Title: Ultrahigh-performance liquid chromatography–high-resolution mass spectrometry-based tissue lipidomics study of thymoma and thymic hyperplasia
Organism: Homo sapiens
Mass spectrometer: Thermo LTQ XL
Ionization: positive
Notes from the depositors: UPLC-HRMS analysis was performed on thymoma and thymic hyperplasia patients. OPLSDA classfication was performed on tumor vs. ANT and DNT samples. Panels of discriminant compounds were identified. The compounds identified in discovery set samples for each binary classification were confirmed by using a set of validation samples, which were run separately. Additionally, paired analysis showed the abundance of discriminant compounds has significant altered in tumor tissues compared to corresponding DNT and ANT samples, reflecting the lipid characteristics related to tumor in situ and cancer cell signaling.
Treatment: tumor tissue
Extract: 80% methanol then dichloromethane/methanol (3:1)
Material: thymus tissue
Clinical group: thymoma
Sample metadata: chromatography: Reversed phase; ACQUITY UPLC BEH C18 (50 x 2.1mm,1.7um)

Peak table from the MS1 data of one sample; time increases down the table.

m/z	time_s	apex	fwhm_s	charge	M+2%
857.628	863	3.4e4	9	1	16
809.648	863	2.4e4	9	1	-
946.714	863	1.1e4	8	1	-
639.638	863	8.0e3	6	1	-
866.660	863	7.1e3	8	-	-
991.608	863	6.7e3	7	-	-
799.647	863	5.7e3	6	2	-
652.621	864	1.3e4	7	1	-
918.691	864	7.0e3	10	1	-
788.711	865	1.6e4	10	-	-
628.600	865	1.2e4	8	1	-
620.596	866	3.3e4	7	1	-
800.659	866	8.3e3	6	1	-
198.702	866	7.1e3	23	-	-
692.617	867	8.1e4	6	1	7
665.653	867	9.9e3	7	1	-
771.635	867	9.2e3	8	1	-
504.512	868	4.7e4	13	1	-
868.676	868	2.2e4	11	1	16
240.268	868	1.3e4	11	-	-
724.622	868	9.2e3	8	1	-
521.538	868	8.6e3	10	1	-
658.622	868	5.6e3	26	-	-
924.739	868	5.5e3	8	1	-
626.605	868	5.4e3	5	-	-
530.527	869	8.0e3	18	-	-
494.564	869	7.7e3	32	-	-
912.704	869	6.8e3	6	1	-
940.735	869	5.9e3	8	1	-
751.641	869	5.8e3	7	-	-
470.418	869	5.7e3	23	-	-
704.579	869	5.3e3	32	1	-
698.253	871	4.4e4	11	1	30
111.091	871	2.6e4	38	-	-
661.641	871	1.0e4	28	-	-
267.982	871	9.8e3	43	-	-
632.606	871	6.8e3	31	1	-
544.455	872	2.3e4	19	1	-
800.613	872	1.8e4	8	1	-
902.696	872	1.2e4	8	1	-
